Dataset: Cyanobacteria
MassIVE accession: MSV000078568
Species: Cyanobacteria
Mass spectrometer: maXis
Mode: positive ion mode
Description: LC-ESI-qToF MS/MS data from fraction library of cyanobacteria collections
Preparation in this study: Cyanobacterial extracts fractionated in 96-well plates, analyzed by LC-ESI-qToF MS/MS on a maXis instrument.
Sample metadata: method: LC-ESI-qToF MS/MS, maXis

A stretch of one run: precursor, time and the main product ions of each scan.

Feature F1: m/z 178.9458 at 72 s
strong (>30%): 101.0042
medium (5-30%): 51.9542 53.0169 98.9911 100.0746 102.0119 102.9987 107.9953 120.9546 137.0025 137.9990 138.9993 139.9642 140.0045 140.9939 146.0078 147.0027 150.0160 162.9731 163.1500 165.0213 174.9776

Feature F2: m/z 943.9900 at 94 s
strong (>30%): 943.9931
medium (5-30%): 158.9847 228.0977 366.8769 440.0086 739.5132 741.8045 811.5668 832.6364 888.4221
weak (<5%): 872.0333

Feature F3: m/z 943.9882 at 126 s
strong (>30%): 943.9877
medium (5-30%): 283.2057 302.6818 463.8746 745.7774 775.7499 777.6691 872.0116 906.2841

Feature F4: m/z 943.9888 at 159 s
strong (>30%): 943.9908
medium (5-30%): 189.0646 347.8775 405.3569 412.8770 677.6773 711.6892 806.6697 846.5808 941.5294

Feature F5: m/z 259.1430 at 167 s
strong (>30%): 259.1443
medium (5-30%): 119.0707 134.0938 134.9600 139.0030 152.0404 155.1029 158.0605 162.9716 168.0650 168.0879 171.0662 174.0441 175.0144 178.9415 179.9621 182.9516 184.0288 185.0412 192.0317 213.1474 257.0994

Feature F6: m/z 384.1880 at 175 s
strong (>30%): 384.1891
medium (5-30%): 221.0903 356.1295
weak (<5%): 127.1163 133.0820 137.1002 139.0413 147.0774 156.0818 160.0504 175.0985 227.0526 261.1605 263.0939 264.1248 273.1838 293.9776 302.1176 308.9747 310.0673 344.0713 382.1674

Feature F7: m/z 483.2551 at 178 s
strong (>30%): 483.2584
medium (5-30%): 135.0918 193.0452 231.1014 247.1185 260.1516 269.1441 281.1196 282.1146 312.0822 313.1525 330.9525 360.1573 365.1442 368.2578 376.6741 379.0225 384.1858 412.1774 458.7492 466.2570 481.2451

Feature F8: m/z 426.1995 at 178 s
strong (>30%): 426.1998
medium (5-30%): 167.0447 171.0818 181.0425 220.1105 222.1312 223.1201 233.0824 233.1146 263.1296 277.1459 299.1361 300.2836 300.7839 303.0422 304.0443 326.1327 358.1458 359.6578 372.9403 374.0827 375.2231

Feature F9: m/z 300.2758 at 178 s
strong (>30%): 300.2780
medium (5-30%): 223.0888 223.1274 229.0937 235.1665 268.1153 298.1686
weak (<5%): 89.0196 140.1467 148.0276 155.0368 156.0808 171.1287 198.0634 236.1452 242.0418 253.1275 257.2468 263.7338 273.3419 278.1247 298.3140

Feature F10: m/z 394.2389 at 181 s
strong (>30%): 358.2222 376.2310 377.2296 394.2380
medium (5-30%): 105.0744 121.1034 123.0275 140.1065 149.0244 153.0235 156.1141 226.1508 317.0938 330.1634 344.1941 359.2232 361.2038 376.0896 376.1355 378.2299 392.0928 392.2126

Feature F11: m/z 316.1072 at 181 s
strong (>30%): 314.1097 316.1087
medium (5-30%): 105.0678 138.1264 143.0906 152.0623 160.9774 162.9738 182.1071 191.0702 201.1395 202.1591 231.1557 240.9852 253.1559 259.1220 270.1101 281.9944 296.1014 298.1676 299.7697 314.1879

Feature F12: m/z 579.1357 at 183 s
strong (>30%): 579.1384
medium (5-30%): 264.0043 330.0280 342.0694 343.0611 363.0638 364.0728 386.0593
weak (<5%): 102.0681 155.1060 189.0889 210.1121 232.1250 243.1141 290.0153 374.0439 436.0802 485.1258 490.1407 498.4998 514.1294 577.3167

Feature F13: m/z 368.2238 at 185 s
strong (>30%): 366.2073 368.2244
medium (5-30%): 98.1196 105.0719 113.0586 117.0723 132.1125 133.0705 138.0334 159.1126 183.1561 207.1368 210.0401 213.1321 260.0199 262.1501 269.1852 298.2279 333.1611 350.2147 351.2119 366.1069

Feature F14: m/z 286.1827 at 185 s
strong (>30%): 241.1339 286.1830
medium (5-30%): 102.1184 105.0719 113.0465 117.0055 119.0815 149.0949 152.0378 198.1557 199.0926 201.0718 209.0893 209.1140 215.0775 223.0660 225.0984 227.1473 238.0975 242.1367 247.0746 284.2959

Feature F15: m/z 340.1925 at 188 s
strong (>30%): 340.1918
medium (5-30%): 91.0550 125.0407 139.0722 148.9491 153.0210 163.1116 172.1246 191.1086 207.1052 237.9807 263.1207 265.1284 277.0860 292.1637 295.1770 303.2372 310.1653 322.1755 323.1937 338.2053 338.2701

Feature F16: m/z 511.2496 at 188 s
strong (>30%): 511.2529
medium (5-30%): 178.0952 204.0574 213.0565 236.2032 254.1416 256.1604 267.1265 277.0727 277.1423 342.2461 350.2518 352.2227 357.0766 387.1522 394.1690 435.2074 464.2087 479.0689 494.2314 508.3735 509.3041

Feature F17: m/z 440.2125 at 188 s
strong (>30%): 438.2542 440.2137
medium (5-30%): 126.0548 143.1049 155.1011 157.0854 158.9619 190.0645 197.1176 223.1526 231.2101 234.1825 235.1712 291.1859 297.1804 328.1736 330.1524 331.1876 357.1593 370.3232 378.2398 437.2494

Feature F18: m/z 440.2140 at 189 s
strong (>30%): 438.2581 440.2140
medium (5-30%): 109.0651 119.0901 178.0792 200.1077 207.0880 242.0880 245.0794 257.0595 299.1290 319.1895 334.1353 363.1865 366.2287 368.2158 368.3342 383.1991 387.1483 411.2239 425.0120 431.7018

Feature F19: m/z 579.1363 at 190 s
strong (>30%): 579.1369
medium (5-30%): 264.0004 342.0715 363.0678
weak (<5%): 265.9927 277.9979 330.0334 343.0728 344.0719 358.0652 364.0662 376.0358 377.0709 381.1303 386.0602 387.0645 389.0840 391.0792 439.1340 485.1333 486.1352 487.1341

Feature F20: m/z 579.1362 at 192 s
strong (>30%): 579.1359
medium (5-30%): 263.9980 330.0332 342.0703 343.0718 358.0655 359.0664 363.0671 364.0690 386.0587 475.1090 485.1255 486.1348
weak (<5%): 136.0611 208.0956 278.0098 317.0703 332.0415 387.0669 428.1065 487.1382 488.1376

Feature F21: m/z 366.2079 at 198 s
strong (>30%): 366.2089
medium (5-30%): 98.0073 117.0688 125.0407 137.0373 161.1350 218.1151 227.1456 233.1226 251.0954 258.2290 283.1643 286.1768 315.1912 316.1460 319.3817 331.1841 332.2015 347.1759 348.2068 349.1991 352.2291

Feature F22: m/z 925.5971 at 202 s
strong (>30%): 922.0090 923.0105
medium (5-30%): 114.1269 789.9767 924.0181 925.5991
weak (<5%): 245.1356 329.1624 417.2734 451.2303 455.2770 516.3492 523.2134 565.9695 642.3669 677.9899 678.9737 751.0425 790.1964 791.0048 902.6744 922.2699

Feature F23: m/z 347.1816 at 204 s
strong (>30%): 102.0420 117.0314 139.0483 139.1140 158.9821 163.1295 165.0517 173.0084 197.1316 200.1162 207.0308 227.1066 229.1221 242.1263 259.1348 267.1513 274.1749 295.0877 301.1403 313.2189 321.8513 330.0730

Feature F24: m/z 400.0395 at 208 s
strong (>30%): 398.0427 400.0384
medium (5-30%): 60.0578 133.0498 141.0717 177.1323 184.9613 186.9603 207.9626 210.1785 211.9730 213.9688 230.9288 282.1600 286.1844 286.2281 293.0909 300.1143 325.7264 377.2728 379.2456 398.2569

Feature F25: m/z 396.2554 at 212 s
strong (>30%): 396.2569
medium (5-30%): 114.1298 125.0312 137.1001 138.0387 140.0569 166.0684 167.0754 187.0907 195.0940 211.9741 222.1458 235.1672 276.0763 283.1016 309.2125 342.2239 366.8572 377.9224 378.2439 380.2397 394.2479

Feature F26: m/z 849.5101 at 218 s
strong (>30%): 389.2425 720.4323 849.5078
medium (5-30%): 114.1270 134.0962 233.1271 276.1596 291.1681 361.2450 390.2491 460.3115 488.3064 531.3545 559.3481 721.4323 722.4438 807.9993
weak (<5%): 162.0903 292.1651 362.2525 808.9985 847.4515

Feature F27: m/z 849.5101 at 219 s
strong (>30%): 389.2431 849.5090
medium (5-30%): 134.0956 162.0922 233.1279 276.1586 307.2044 361.2473 362.2513 390.2445 460.3159 461.3199 488.3127 531.3495 532.3512 559.3475 720.4309 721.4343 722.4347 807.9977
weak (<5%): 291.1705 332.1959

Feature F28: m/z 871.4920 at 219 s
strong (>30%): 871.4897
medium (5-30%): 606.3342 744.3943 745.3940
weak (<5%): 107.0870 257.1425 367.2310 384.1869 387.2422 453.2054 482.2893 512.7899 543.3178 553.3398 592.2579 685.3454 726.4318 746.3743 746.4130 770.8677 772.3954 832.3129

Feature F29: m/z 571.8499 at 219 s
strong (>30%): 166.1228 210.1464 460.2426 553.8375 562.8529 571.8518
medium (5-30%): 148.1135 160.1301 167.1246 228.1807 353.2319 455.3475 461.2599 475.2863 490.3004 515.3450 552.3636 553.3659 563.3448 563.8429 564.3488 566.2673

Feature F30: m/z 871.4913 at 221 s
strong (>30%): 871.4922
medium (5-30%): 744.3934 745.4009
weak (<5%): 168.1112 223.1050 295.1765 313.1483 386.0719 423.2125 428.2514 455.1535 467.7360 468.9593 482.2991 553.3281 606.3260 699.4044 706.8643 726.3856 745.4941 746.3895 869.6086

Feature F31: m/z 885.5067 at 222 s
strong (>30%): 744.3900 885.5066
medium (5-30%): 114.1272 454.2241 726.3880 745.3933 746.4102 843.9571
weak (<5%): 161.0187 207.1281 228.1815 294.1515 362.2893 410.9993 426.6753 482.2455 516.3113 565.3535 650.3621 728.4023 744.4850 750.4803

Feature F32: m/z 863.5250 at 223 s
strong (>30%): 375.2629 403.2573 734.4477 863.5261
medium (5-30%): 114.1296 291.1682 315.1688 376.2694 404.2572 474.3315 502.3273 503.3279 573.3652 574.3694 735.4521
weak (<5%): 130.0866 134.0958 135.1023 233.1335 405.2568 475.3439 546.3625

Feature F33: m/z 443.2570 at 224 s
strong (>30%): 443.2579
medium (5-30%): 109.1087 114.1249 158.1149 178.1218 213.1989 291.1622 292.1253 298.1729 334.2591 355.1928 367.1549 379.2044 381.2148 388.8734 405.2242 425.2953 427.1567 437.7546 440.2504 440.2838 440.8394

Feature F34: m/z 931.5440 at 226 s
strong (>30%): 931.5405
medium (5-30%): 211.1520 247.1339 266.1275 315.1981 339.1454 365.9925 373.2282 389.3012 420.1838 485.4459 490.2112 514.2467 612.2985 653.3140 690.2049 729.8340 737.7596 853.7465 861.6915 928.6447 929.6602

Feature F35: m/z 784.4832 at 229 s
strong (>30%): 248.1638 276.1580 619.3664 766.4782 784.4855
medium (5-30%): 100.1118 166.1237 167.1213 227.1392 235.1460 249.1707 253.1523 277.1629 278.1635 509.3319 601.3510 619.4783 620.3679 621.3630 748.4664 749.4595 767.4818

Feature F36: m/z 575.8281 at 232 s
strong (>30%): 134.0960 575.8276
medium (5-30%): 148.1123 166.1229 168.1346 180.1024 262.1424 326.2069 347.1928 348.1895 403.2114 430.7058 458.7674 470.2189 486.2840 486.7933 493.8138 495.3055 508.3105 511.8080 574.1714
weak (<5%): 347.2796

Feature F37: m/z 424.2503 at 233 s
strong (>30%): 352.2295 424.2515
medium (5-30%): 353.2345
weak (<5%): 109.1012 140.0541 156.0694 199.1544 227.1431 228.1538 307.2175 310.1864 331.0623 334.2151 335.2195 343.1895 343.2286 354.2346 370.8521 389.8725 403.7471 421.2494 422.2328

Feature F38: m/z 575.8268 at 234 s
strong (>30%): 134.0966 575.8305
medium (5-30%): 130.0882 131.0882 134.1265 176.0031 260.1772 267.1937 271.1612 284.1086 333.2155 347.1912 362.9301 486.1304 491.0226 507.8085 508.3058 530.7339 560.8434 566.1682 567.5708 567.8032

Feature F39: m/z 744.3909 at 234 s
strong (>30%): 744.3942
medium (5-30%): 125.0624 148.1171 152.1114 217.0552 355.1958 378.1935 384.1934 425.2296 426.2378 443.7821 469.1578 491.1416 523.0312 579.3433 604.2533 606.3442 627.3225 673.3881 682.7585 740.7958 741.4189

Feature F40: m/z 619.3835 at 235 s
strong (>30%): 128.1054 156.1020 289.1903
medium (5-30%): 100.1144 134.0981 157.1043 177.0979 283.2004 290.1935 331.1992 416.2882 417.2866 458.2991 459.3045 619.3808
weak (<5%): 129.1056 135.0570 142.0995 245.1417 291.2013 448.7138 511.3421

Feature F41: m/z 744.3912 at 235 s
strong (>30%): 744.3930
medium (5-30%): 240.1194 313.1555 361.2105 370.8711 409.7400 426.2644 454.8140 459.2690 536.2502 663.0259 668.8246 742.8718
weak (<5%): 97.0598 142.9382 225.0864 295.9122 454.2342 538.4880 592.8248 607.3246 622.8388

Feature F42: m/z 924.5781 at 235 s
strong (>30%): 922.0083
medium (5-30%): 241.1559 368.2527 695.4650 789.9903 923.0114
weak (<5%): 100.1139 130.1224 211.1423 229.1537 242.1647 369.2543 565.9626 582.3699 677.9832 678.9745 683.4077 696.4650 790.9794 913.1271 922.3965 924.5855

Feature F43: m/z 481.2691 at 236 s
strong (>30%): 481.2676
medium (5-30%): 241.1537 253.0893 254.1321 283.6847 317.1640 322.1441 326.6882 334.2007 345.1982 359.6953 359.9366 381.2574 395.1192 398.2866 405.7170 409.2083 413.2737 442.2612 446.2592 456.3348 478.2616

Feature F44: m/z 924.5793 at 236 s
strong (>30%): 922.0086
medium (5-30%): 241.1531 368.2534 369.2578 695.4688 789.9868 923.0144
weak (<5%): 94.9769 130.1229 213.1234 213.1637 242.1559 324.2331 342.1971 370.2625 455.3244 456.3402 565.9641 677.9725 696.4712 697.4741 819.3754

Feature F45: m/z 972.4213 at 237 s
strong (>30%): 972.4185
medium (5-30%): 140.1136 256.1956 333.1320 393.7358 400.1399 407.2822 420.1556 467.2027 481.2498 529.3043 630.1972 660.3127 686.3084 701.2930 808.0034 824.1738 874.2109 883.5928 925.7589 954.4833 969.4158

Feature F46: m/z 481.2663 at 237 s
strong (>30%): 481.2656
medium (5-30%): 202.0944 204.0978 206.1154 234.1064 241.1538 274.7949 295.0980 295.6761 304.2003 317.6695 330.6916 345.7199 367.1587 368.2516 381.7259 401.6981 409.2085 424.1960 441.2978 450.7357 456.9773

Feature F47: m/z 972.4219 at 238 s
strong (>30%): 972.4239
medium (5-30%): 133.1004 285.2021 309.9482 327.2010 334.1536 381.2848 439.9498 443.1744 470.2579 488.1996 489.2909 494.7210 502.4852 559.2441 643.3895 719.8515 768.1627 801.2906 839.5032 855.3544 955.4100

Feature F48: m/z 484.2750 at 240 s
strong (>30%): 481.2642 481.7681 482.2711 484.2741
medium (5-30%): 140.1159 150.0881 186.1144 199.0645 235.1338 302.1660 304.1820 317.1724 390.2365 407.7200 417.7478 419.2584 424.2656 442.0060 442.3031 463.3130 481.4985 482.7658

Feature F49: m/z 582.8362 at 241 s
strong (>30%): 148.1117 582.8368
medium (5-30%): 130.0865 149.1135 194.1150 361.2074
weak (<5%): 142.0995 146.0917 168.1015 169.1528 196.1240 221.0525 409.7520 462.2895 482.2689 484.1968 504.3068 507.3081 507.8070 508.3116 557.6754 569.6968

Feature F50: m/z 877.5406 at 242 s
strong (>30%): 375.2605 403.2567 502.3290 573.3629 734.4518 877.5392
medium (5-30%): 114.1263 134.0958 315.1734 376.2636 389.2792 404.2608 417.2699 474.3283 475.3335 488.3608 503.3277 516.3444 574.3683 575.3796 587.3824 735.4444

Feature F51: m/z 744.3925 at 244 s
strong (>30%): 744.3934
weak (<5%): 257.1395 295.1339 313.1542 315.2053 355.1955 384.1869 385.1946 410.2278 426.2348 427.2434 454.2351 462.3155 481.2834 483.2559 484.2366 546.3081 596.3384 597.3452 606.3226 607.3286 684.3353

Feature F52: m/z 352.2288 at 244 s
strong (>30%): 352.2297
medium (5-30%): 99.0247 105.0679 109.0672 111.0991 113.9917 115.0674 119.0902 130.0639 132.0920 155.1061 197.0227 223.1527 227.1426 265.1804 302.1786 306.1920 322.1729 324.1939 331.6588 333.1320 335.2387

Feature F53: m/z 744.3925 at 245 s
strong (>30%): 744.3944
weak (<5%): 222.0937 313.1549 352.2288 355.2003 380.6836 381.1851 383.2002 384.1915 385.1949 426.2346 427.2419 454.2295 481.2725 483.2538 484.2492 596.3455 597.3417 607.3282 624.3385 741.3901 742.5047

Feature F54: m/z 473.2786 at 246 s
strong (>30%): 130.1219 241.1544 251.0975 359.2276 368.2525 473.2817
medium (5-30%): 168.1371 213.1598 229.1127 231.1466 242.1576 243.1638 263.1346 265.1122 352.2190 360.2403 369.2538 370.2537 391.1571 430.2486 452.2116 464.2686

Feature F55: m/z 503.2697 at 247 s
strong (>30%): 503.2735
medium (5-30%): 200.0429 257.1201 285.0843 288.1540 302.7266 329.1875 361.1848 366.1714 374.7062 375.2233 395.2037 395.9028 397.7584 407.2177 410.7139 415.7120 451.7502 453.2307 453.7540 476.7497 496.5508

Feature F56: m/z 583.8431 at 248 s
strong (>30%): 583.8449
medium (5-30%): 130.0869 134.0942 140.1064 148.1112 149.1152 150.1232 168.1029 361.2071 409.2809 508.3138 509.3201 515.2372 516.2166 558.3318 559.3232
weak (<5%): 226.9530 348.1960 483.7941 493.2124 493.2522 518.8019

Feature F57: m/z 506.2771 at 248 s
strong (>30%): 503.2708 506.2775
medium (5-30%): 186.1120 187.1180 346.1728 348.1852 354.2127 361.6836 410.7216 411.2199 416.7070 446.2634 453.2502 460.2165 460.7546 461.2506 470.7758 476.2936 478.6857 503.7734 504.2733 504.7743

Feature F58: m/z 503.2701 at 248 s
strong (>30%): 503.2718
medium (5-30%): 105.0692 144.9753 203.1259 248.1237 276.0897 291.1451 293.1250 342.2243 361.1813 363.6849 373.2514 374.1671 395.2379 434.8422 445.7968 453.2403 453.7517 454.1479 456.2201 464.2131 494.7696

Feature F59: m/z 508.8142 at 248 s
strong (>30%): 506.2792 506.7827
medium (5-30%): 176.1430 185.1331 212.0815 238.1478 249.1814 289.1821 323.0486 327.1288 366.1868 377.7136 388.3868 409.2325 417.7519 424.4624 441.7508 443.2287 446.8186 462.2102 477.7608 507.2834

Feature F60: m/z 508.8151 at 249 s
strong (>30%): 506.2790 506.7773
medium (5-30%): 193.0810 198.1417 254.1829 259.2437 277.2001 289.1720 292.8185 297.1884 303.1147 315.1946 354.0442 369.1675 370.2199 423.7165 430.2640 433.7057 476.1895 484.7447 507.1403 507.2783

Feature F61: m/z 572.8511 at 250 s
strong (>30%): 130.0855 148.1112 169.1324 197.1300 361.2097 458.7776 460.2791 508.3145 508.8143 509.3220
medium (5-30%): 134.1011 144.1019 150.1313 170.1365 235.1246 277.1590 326.2066 334.2227 410.2521 410.7559 411.2581 459.2908

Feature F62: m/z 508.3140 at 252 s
strong (>30%): 506.2778 506.7780
medium (5-30%): 177.1613 198.0883 292.1919 315.1979 383.1906 384.4740 409.9896 452.1944 452.7828 462.7645 476.3585 490.2947 493.8400 504.7765 505.2594 505.7852 505.8275 506.0737 506.2171 506.3445

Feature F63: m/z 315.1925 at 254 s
strong (>30%): 297.1818 315.1922
medium (5-30%): 109.1031 115.0566 137.0604 147.1062 162.9746 172.1192 175.0931 183.0886 249.0806 249.1461 254.1446 280.0656 283.0814 293.2338 297.1115 297.2203 298.1865 300.1968 302.6780 313.1825
